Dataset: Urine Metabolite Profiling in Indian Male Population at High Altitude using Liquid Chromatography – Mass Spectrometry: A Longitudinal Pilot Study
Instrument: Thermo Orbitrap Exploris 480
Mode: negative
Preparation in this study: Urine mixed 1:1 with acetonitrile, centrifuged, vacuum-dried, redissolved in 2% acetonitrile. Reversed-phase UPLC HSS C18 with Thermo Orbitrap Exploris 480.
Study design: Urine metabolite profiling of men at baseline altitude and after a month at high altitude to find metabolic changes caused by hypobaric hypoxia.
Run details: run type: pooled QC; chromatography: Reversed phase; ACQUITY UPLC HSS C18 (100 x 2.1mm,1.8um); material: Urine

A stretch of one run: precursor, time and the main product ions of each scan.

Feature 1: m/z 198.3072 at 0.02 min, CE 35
msms <- data.frame(masses = c(55.992, 88.870, 107.907, 155.108, 160.841, 162.839, 189.072),
  heights = c(6, 8, 12, 11, 36, 100, 7))

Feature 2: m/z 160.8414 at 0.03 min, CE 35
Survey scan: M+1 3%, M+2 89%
msms <- data.frame(masses = c(59.014, 99.045, 125.873, 160.842),
  heights = c(2, 2, 3, 100))

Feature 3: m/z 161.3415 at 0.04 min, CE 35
msms <- data.frame(masses = c(59.014, 72.918, 73.029, 99.045, 101.024, 125.873, 143.865),
  heights = c(52, 48, 74, 75, 66, 100, 52))

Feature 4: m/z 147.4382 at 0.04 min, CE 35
msms <- data.frame(masses = c(58.959, 59.014, 100.933, 102.948),
  heights = c(49, 5, 4, 100))

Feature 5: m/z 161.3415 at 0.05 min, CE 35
msms <- data.frame(masses = c(59.014, 73.029, 85.029, 99.045, 125.873),
  heights = c(40, 33, 28, 49, 100))

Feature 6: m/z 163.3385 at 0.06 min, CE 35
msms <- data.frame(masses = c(120.045, 125.873, 127.870, 128.892, 136.040),
  heights = c(100, 62, 91, 43, 87))

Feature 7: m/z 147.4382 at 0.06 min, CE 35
msms <- data.frame(masses = c(58.959, 59.014, 85.029, 100.933, 102.948),
  heights = c(50, 7, 4, 5, 100))

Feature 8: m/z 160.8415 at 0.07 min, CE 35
msms <- data.frame(masses = c(57.034, 59.014, 71.014, 73.029, 96.004, 96.074, 101.024, 125.873, 160.842),
  heights = c(1, 2, 1, 1, 1, 1, 1, 1, 100))

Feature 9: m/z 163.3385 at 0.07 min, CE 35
msms <- data.frame(masses = c(119.050, 120.045, 123.856, 125.873, 127.870, 135.095, 136.040),
  heights = c(50, 99, 53, 68, 100, 58, 54))

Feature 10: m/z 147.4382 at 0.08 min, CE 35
msms <- data.frame(masses = c(58.959, 59.014, 100.933, 102.948),
  heights = c(48, 8, 5, 100))

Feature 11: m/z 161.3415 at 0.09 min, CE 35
msms <- data.frame(masses = c(59.014, 85.029, 99.045, 118.029, 125.873),
  heights = c(89, 46, 94, 53, 100))

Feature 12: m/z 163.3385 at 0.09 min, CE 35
msms <- data.frame(masses = c(70.985, 75.106, 119.050, 120.045, 125.873, 127.870, 136.040, 154.990),
  heights = c(33, 35, 100, 71, 42, 75, 75, 39))

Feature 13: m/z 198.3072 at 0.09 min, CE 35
msms <- data.frame(masses = c(160.842, 162.838),
  heights = c(33, 100))

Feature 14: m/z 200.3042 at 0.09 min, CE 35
msms <- data.frame(masses = c(87.045, 162.839, 164.836),
  heights = c(4, 100, 92))

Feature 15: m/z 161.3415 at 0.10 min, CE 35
msms <- data.frame(masses = c(59.014, 79.081, 99.045, 118.029, 125.873),
  heights = c(100, 43, 54, 44, 88))

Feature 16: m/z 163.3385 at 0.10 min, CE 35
msms <- data.frame(masses = c(119.050, 120.045, 127.870, 136.040),
  heights = c(59, 100, 66, 52))

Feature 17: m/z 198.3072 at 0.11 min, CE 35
msms <- data.frame(masses = c(160.842, 162.839),
  heights = c(37, 100))

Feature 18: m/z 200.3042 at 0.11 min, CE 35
msms <- data.frame(masses = c(158.119, 162.839, 164.836),
  heights = c(5, 100, 92))

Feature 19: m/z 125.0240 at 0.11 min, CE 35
msms <- data.frame(masses = c(41.015, 41.999, 55.030),
  heights = c(42, 100, 13))

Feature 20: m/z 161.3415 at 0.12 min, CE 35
msms <- data.frame(masses = c(54.054, 57.034, 59.014, 67.049, 99.045, 101.024, 125.873, 128.928),
  heights = c(37, 33, 69, 32, 59, 31, 100, 31))

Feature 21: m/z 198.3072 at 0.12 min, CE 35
msms <- data.frame(masses = c(160.842, 162.839),
  heights = c(36, 100))

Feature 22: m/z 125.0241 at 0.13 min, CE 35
msms <- data.frame(masses = c(41.015, 41.999, 55.030, 98.036),
  heights = c(48, 100, 12, 5))

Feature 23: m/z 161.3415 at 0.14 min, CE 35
msms <- data.frame(masses = c(59.014, 73.029, 99.045, 118.029, 125.873),
  heights = c(92, 63, 64, 43, 100))

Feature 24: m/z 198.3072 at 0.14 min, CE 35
msms <- data.frame(masses = c(160.841, 162.839),
  heights = c(35, 100))

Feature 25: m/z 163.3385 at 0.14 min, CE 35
msms <- data.frame(masses = c(88.881, 119.050, 120.045, 127.870, 136.040),
  heights = c(32, 33, 100, 59, 77))

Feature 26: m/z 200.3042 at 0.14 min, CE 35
msms <- data.frame(masses = c(162.839, 164.835),
  heights = c(100, 92))

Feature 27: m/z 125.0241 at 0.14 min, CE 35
msms <- data.frame(masses = c(41.014, 41.998, 55.030),
  heights = c(46, 100, 17))

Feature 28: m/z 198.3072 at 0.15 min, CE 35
msms <- data.frame(masses = c(160.842, 162.838),
  heights = c(36, 100))

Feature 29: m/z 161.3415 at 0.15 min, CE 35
msms <- data.frame(masses = c(50.933, 57.034, 59.014, 73.029, 109.129, 125.873, 130.046),
  heights = c(36, 55, 100, 63, 34, 83, 37))

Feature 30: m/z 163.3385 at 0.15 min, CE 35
msms <- data.frame(masses = c(119.050, 120.045, 127.017, 127.870, 136.040),
  heights = c(68, 100, 54, 98, 66))

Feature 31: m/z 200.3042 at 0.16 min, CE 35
msms <- data.frame(masses = c(162.839, 164.836),
  heights = c(100, 97))

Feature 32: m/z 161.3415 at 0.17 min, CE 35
msms <- data.frame(masses = c(59.014, 99.045, 101.024, 113.859, 125.873),
  heights = c(62, 50, 48, 40, 100))

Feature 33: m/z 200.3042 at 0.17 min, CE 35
msms <- data.frame(masses = c(162.839, 164.836),
  heights = c(100, 99))

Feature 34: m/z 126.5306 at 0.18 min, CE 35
msms <- data.frame(masses = c(41.014, 41.998, 55.030, 98.036),
  heights = c(43, 100, 15, 4))

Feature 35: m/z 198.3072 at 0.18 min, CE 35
msms <- data.frame(masses = c(160.842, 162.839),
  heights = c(34, 100))

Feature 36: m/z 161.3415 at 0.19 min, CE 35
msms <- data.frame(masses = c(57.034, 59.014, 73.029, 99.045, 113.882, 120.107, 125.873, 159.194),
  heights = c(49, 77, 52, 55, 31, 37, 100, 33))

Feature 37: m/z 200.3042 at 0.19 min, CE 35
msms <- data.frame(masses = c(162.839, 164.836),
  heights = c(100, 94))

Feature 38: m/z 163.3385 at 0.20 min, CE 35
msms <- data.frame(masses = c(86.900, 93.034, 98.910, 118.030, 119.050, 120.045, 125.873, 127.870, 136.040),
  heights = c(23, 39, 21, 33, 48, 68, 32, 62, 100))

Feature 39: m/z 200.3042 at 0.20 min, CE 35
msms <- data.frame(masses = c(162.839, 164.836),
  heights = c(100, 89))

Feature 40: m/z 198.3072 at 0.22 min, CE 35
msms <- data.frame(masses = c(160.841, 162.839),
  heights = c(39, 100))

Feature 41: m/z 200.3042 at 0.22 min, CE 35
msms <- data.frame(masses = c(162.839, 164.836),
  heights = c(100, 89))

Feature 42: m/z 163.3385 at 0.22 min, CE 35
msms <- data.frame(masses = c(55.066, 92.050, 99.025, 118.992, 119.050, 120.045, 125.873, 127.870, 136.040),
  heights = c(19, 20, 18, 28, 66, 84, 56, 100, 68))

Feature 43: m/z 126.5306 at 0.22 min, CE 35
msms <- data.frame(masses = c(41.015, 41.999, 55.030, 98.036),
  heights = c(49, 100, 15, 5))

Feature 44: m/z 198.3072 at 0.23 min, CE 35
msms <- data.frame(masses = c(160.842, 162.839),
  heights = c(36, 100))

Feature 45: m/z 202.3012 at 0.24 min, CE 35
msms <- data.frame(masses = c(164.836, 166.833),
  heights = c(100, 28))

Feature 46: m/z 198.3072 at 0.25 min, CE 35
msms <- data.frame(masses = c(160.842, 162.839),
  heights = c(39, 100))

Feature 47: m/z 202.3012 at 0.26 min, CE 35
msms <- data.frame(masses = c(164.836, 166.833),
  heights = c(100, 29))

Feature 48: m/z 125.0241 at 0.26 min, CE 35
msms <- data.frame(masses = c(41.015, 41.999, 55.030, 98.036),
  heights = c(45, 100, 16, 5))

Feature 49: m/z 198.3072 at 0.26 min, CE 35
msms <- data.frame(masses = c(160.842, 162.839),
  heights = c(36, 100))

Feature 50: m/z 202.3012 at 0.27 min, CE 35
msms <- data.frame(masses = c(164.836, 166.833),
  heights = c(100, 34))

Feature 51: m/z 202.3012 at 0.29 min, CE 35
msms <- data.frame(masses = c(164.836, 166.833),
  heights = c(100, 31))

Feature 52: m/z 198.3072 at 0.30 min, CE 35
msms <- data.frame(masses = c(160.842, 162.839),
  heights = c(37, 100))

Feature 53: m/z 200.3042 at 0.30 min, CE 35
msms <- data.frame(masses = c(162.839, 164.836),
  heights = c(100, 86))

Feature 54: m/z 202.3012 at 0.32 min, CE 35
msms <- data.frame(masses = c(164.836, 166.833),
  heights = c(100, 29))

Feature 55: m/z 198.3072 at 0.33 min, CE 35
msms <- data.frame(masses = c(160.842, 162.839),
  heights = c(41, 100))

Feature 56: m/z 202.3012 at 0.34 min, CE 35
msms <- data.frame(masses = c(164.836, 166.833),
  heights = c(100, 28))

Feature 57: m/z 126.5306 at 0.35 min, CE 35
msms <- data.frame(masses = c(41.015, 41.998, 55.030, 98.036),
  heights = c(47, 100, 14, 5))

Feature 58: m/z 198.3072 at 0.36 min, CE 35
msms <- data.frame(masses = c(160.841, 162.838),
  heights = c(37, 100))

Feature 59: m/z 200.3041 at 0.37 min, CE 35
msms <- data.frame(masses = c(162.838, 164.835),
  heights = c(100, 87))

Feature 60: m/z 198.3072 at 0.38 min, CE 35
msms <- data.frame(masses = c(160.841, 162.839),
  heights = c(38, 100))
